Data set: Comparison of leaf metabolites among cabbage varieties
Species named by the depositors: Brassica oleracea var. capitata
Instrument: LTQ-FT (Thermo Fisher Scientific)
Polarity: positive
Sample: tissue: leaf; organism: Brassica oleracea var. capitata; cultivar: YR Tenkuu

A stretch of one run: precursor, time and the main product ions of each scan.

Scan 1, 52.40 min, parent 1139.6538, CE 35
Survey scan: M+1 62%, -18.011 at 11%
- Abundant [> 30 %]: 1081.586, 1121.606
- Low abundance [≤ 5 %]: 1010.537, 1111.553

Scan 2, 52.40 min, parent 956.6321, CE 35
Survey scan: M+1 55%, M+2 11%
- Abundant [> 30 %]: 503.505, 615.510, 669.292, 683.966, 699.520, 937.765, 938.855
- Less abundant [5–30 %]: 446.939, 462.223, 491.291, 499.486, 525.169, 593.189, 610.709, 619.515, 639.457, 645.228, 647.393, 659.602, 661.241, 663.292, 667.120, 668.218, 682.391, 684.678, 700.575, 741.699, 784.528, 787.409, 788.565, 789.446, 809.226, 810.582, 834.529, 895.560, 920.407

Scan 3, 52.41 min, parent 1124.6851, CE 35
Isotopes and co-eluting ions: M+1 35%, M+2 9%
- Abundant [> 30 %]: 1065.675, 1066.629
- Less abundant [5–30 %]: 994.587, 995.681, 1105.627, 1106.617
- Low abundance [≤ 5 %]: 1037.623, 1038.684, 1095.574, 1096.678

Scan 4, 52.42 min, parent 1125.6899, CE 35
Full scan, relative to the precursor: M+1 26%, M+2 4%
- Abundant [> 30 %]: 1066.750, 1067.644
- Less abundant [5–30 %]: 996.627, 1065.940, 1106.565, 1107.624
- Low abundance [≤ 5 %]: 995.603, 1039.633, 1097.598

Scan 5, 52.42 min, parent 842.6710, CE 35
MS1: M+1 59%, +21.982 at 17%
- Abundant [> 30 %]: 680.549
- Less abundant [5–30 %]: 662.465, 679.871, 824.568

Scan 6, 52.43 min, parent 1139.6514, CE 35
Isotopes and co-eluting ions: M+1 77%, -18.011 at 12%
- Abundant [> 30 %]: 1081.557, 1121.613
- Low abundance [≤ 5 %]: 1010.513

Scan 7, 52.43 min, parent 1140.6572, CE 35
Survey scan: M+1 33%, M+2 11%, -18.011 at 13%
- Abundant [> 30 %]: 1081.619, 1082.643, 1121.695, 1122.624
- Low abundance [≤ 5 %]: 1010.575, 1011.513, 1054.737, 1112.656

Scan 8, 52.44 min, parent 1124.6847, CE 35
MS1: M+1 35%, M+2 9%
- Abundant [> 30 %]: 1065.822, 1066.677
- Less abundant [5–30 %]: 995.597, 1105.731, 1106.636
- Low abundance [≤ 5 %]: 994.577, 1038.639, 1096.591

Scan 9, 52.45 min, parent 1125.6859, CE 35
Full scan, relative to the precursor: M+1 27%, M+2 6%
- Abundant [> 30 %]: 1066.685, 1067.631
- Less abundant [5–30 %]: 995.630, 1065.954, 1106.676, 1107.649
- Low abundance [≤ 5 %]: 996.709, 1038.667, 1039.695, 1096.588, 1097.713

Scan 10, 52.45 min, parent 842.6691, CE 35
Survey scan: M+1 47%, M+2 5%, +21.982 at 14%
- Abundant [> 30 %]: 680.569
- Less abundant [5–30 %]: 662.550

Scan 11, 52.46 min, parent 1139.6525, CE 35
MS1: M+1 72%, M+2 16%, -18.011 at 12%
- Abundant [> 30 %]: 1081.579, 1121.600
- Low abundance [≤ 5 %]: 1010.595

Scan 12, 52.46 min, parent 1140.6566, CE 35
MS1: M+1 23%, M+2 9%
- Abundant [> 30 %]: 1081.604, 1082.628, 1121.642, 1122.602
- Low abundance [≤ 5 %]: 1010.557, 1011.610

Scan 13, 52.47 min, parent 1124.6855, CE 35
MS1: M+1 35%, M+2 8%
- Abundant [> 30 %]: 1065.634, 1066.611
- Less abundant [5–30 %]: 995.620, 1105.627, 1106.638
- Low abundance [≤ 5 %]: 994.571, 1038.631, 1095.660, 1096.653

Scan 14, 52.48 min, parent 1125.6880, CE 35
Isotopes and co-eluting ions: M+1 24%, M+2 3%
- Abundant [> 30 %]: 1066.639, 1067.625
- Less abundant [5–30 %]: 996.677, 1106.659, 1107.718
- Low abundance [≤ 5 %]: 995.670, 1039.680, 1097.690

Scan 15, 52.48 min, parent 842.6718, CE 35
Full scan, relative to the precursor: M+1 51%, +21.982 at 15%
- Abundant [> 30 %]: 680.509
- Less abundant [5–30 %]: 662.501, 824.445
- Low abundance [≤ 5 %]: 797.984

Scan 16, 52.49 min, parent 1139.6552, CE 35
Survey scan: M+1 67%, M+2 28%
- Abundant [> 30 %]: 1081.578, 1121.637
- Low abundance [≤ 5 %]: 1010.562, 1111.564

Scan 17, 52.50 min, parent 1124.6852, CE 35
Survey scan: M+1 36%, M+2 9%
- Abundant [> 30 %]: 1065.780, 1066.661
- Less abundant [5–30 %]: 994.542, 995.601, 1038.720, 1105.695, 1106.650
- Low abundance [≤ 5 %]: 1037.642, 1095.657

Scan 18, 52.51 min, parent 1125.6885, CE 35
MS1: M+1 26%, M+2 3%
- Abundant [> 30 %]: 1066.633, 1067.617
- Less abundant [5–30 %]: 996.654, 1065.887, 1106.608, 1107.660
- Low abundance [≤ 5 %]: 995.639, 1039.596, 1097.698

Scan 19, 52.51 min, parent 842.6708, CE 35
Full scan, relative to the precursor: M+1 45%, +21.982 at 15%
- Abundant [> 30 %]: 680.538
- Less abundant [5–30 %]: 662.618, 679.937, 824.759
- Low abundance [≤ 5 %]: 824.059

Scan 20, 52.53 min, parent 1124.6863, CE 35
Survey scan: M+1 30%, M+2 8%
- Abundant [> 30 %]: 1065.677, 1066.616
- Less abundant [5–30 %]: 994.514, 995.600, 1105.669, 1106.654
- Low abundance [≤ 5 %]: 1038.702, 1095.638, 1096.657

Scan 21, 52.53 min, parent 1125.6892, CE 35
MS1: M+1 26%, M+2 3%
- Abundant [> 30 %]: 1066.661, 1067.637
- Less abundant [5–30 %]: 995.660, 996.630, 1065.984, 1106.651, 1107.673
- Low abundance [≤ 5 %]: 1097.679

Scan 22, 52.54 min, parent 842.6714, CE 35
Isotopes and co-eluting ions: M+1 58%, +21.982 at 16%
- Abundant [> 30 %]: 680.536
- Less abundant [5–30 %]: 662.710
- Low abundance [≤ 5 %]: 824.419

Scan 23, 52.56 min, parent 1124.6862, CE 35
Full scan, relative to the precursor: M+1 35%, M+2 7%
- Abundant [> 30 %]: 1065.638, 1066.634
- Less abundant [5–30 %]: 994.611, 995.634, 1105.690, 1106.660
- Low abundance [≤ 5 %]: 1038.615, 1096.706

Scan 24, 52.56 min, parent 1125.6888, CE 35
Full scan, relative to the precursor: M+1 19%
- Abundant [> 30 %]: 1066.819, 1067.673, 1107.646
- Less abundant [5–30 %]: 995.438, 996.606, 1066.024, 1106.656
- Low abundance [≤ 5 %]: 1039.675, 1096.648, 1097.642

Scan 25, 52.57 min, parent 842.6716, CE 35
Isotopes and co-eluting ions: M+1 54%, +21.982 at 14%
- Abundant [> 30 %]: 680.351
- Less abundant [5–30 %]: 662.444, 824.690
- Low abundance [≤ 5 %]: 819.928

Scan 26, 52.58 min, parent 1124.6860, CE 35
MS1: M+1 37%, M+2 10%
- Abundant [> 30 %]: 1065.623, 1066.603
- Less abundant [5–30 %]: 994.578, 995.617, 1105.622, 1106.624
- Low abundance [≤ 5 %]: 1037.674, 1038.644, 1095.630, 1096.669

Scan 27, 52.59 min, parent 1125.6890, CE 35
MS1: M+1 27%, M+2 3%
- Abundant [> 30 %]: 1066.706, 1067.643
- Less abundant [5–30 %]: 995.680, 996.651, 1066.096, 1106.636, 1107.692
- Low abundance [≤ 5 %]: 1039.625, 1096.597, 1097.613

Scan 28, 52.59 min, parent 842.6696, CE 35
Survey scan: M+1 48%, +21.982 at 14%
- Abundant [> 30 %]: 680.446
- Less abundant [5–30 %]: 662.589
- Low abundance [≤ 5 %]: 777.407, 824.547

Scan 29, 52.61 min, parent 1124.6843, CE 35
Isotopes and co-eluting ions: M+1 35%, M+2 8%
- Abundant [> 30 %]: 1065.684, 1066.651
- Less abundant [5–30 %]: 994.507, 995.548, 1105.666, 1106.638
- Low abundance [≤ 5 %]: 1038.597, 1096.594

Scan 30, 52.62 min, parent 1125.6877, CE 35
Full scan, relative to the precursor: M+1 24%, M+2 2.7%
- Abundant [> 30 %]: 1066.612, 1067.608
- Less abundant [5–30 %]: 996.589, 1106.618, 1107.637
- Low abundance [≤ 5 %]: 995.677, 1039.626, 1097.594

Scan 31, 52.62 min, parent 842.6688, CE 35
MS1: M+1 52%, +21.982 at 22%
- Abundant [> 30 %]: 680.435
- Less abundant [5–30 %]: 662.500

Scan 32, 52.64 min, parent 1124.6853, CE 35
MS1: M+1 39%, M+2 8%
- Abundant [> 30 %]: 1065.665, 1066.624
- Less abundant [5–30 %]: 994.598, 995.587, 1105.648, 1106.648
- Low abundance [≤ 5 %]: 1038.681, 1096.678

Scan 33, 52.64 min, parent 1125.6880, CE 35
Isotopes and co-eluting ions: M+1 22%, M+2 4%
- Abundant [> 30 %]: 1066.686, 1067.648
- Less abundant [5–30 %]: 996.735, 1065.865, 1106.634, 1107.641
- Low abundance [≤ 5 %]: 995.720, 1039.667, 1097.651

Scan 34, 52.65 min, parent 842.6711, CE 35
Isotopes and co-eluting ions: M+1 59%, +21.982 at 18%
- Abundant [> 30 %]: 680.357
- Less abundant [5–30 %]: 662.434

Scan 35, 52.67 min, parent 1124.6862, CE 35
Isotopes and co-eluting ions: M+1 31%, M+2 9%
- Abundant [> 30 %]: 1065.671, 1066.622
- Less abundant [5–30 %]: 994.577, 995.655, 1105.674, 1106.652
- Low abundance [≤ 5 %]: 1037.654, 1038.678, 1095.648, 1096.671

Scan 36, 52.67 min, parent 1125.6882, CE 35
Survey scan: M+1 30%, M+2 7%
- Abundant [> 30 %]: 1066.636, 1067.637
- Less abundant [5–30 %]: 995.669, 1106.681, 1107.671
- Low abundance [≤ 5 %]: 996.621, 1038.612, 1039.758, 1096.681, 1097.675

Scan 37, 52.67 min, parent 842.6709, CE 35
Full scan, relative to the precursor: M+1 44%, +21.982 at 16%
- Abundant [> 30 %]: 680.410
- Less abundant [5–30 %]: 662.584, 824.538

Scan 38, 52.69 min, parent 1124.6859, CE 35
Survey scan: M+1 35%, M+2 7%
- Abundant [> 30 %]: 1065.655, 1066.584
- Less abundant [5–30 %]: 994.521, 995.679, 1105.664, 1106.628
- Low abundance [≤ 5 %]: 1038.633, 1096.702

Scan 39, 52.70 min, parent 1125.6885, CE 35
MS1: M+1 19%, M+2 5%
- Abundant [> 30 %]: 1066.691, 1067.630
- Less abundant [5–30 %]: 995.597, 996.572, 1065.983, 1106.586, 1107.672
- Low abundance [≤ 5 %]: 1039.681, 1096.616, 1097.666

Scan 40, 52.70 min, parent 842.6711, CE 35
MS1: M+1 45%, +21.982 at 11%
- Abundant [> 30 %]: 680.515
- Less abundant [5–30 %]: 662.550, 824.489
- Low abundance [≤ 5 %]: 725.572
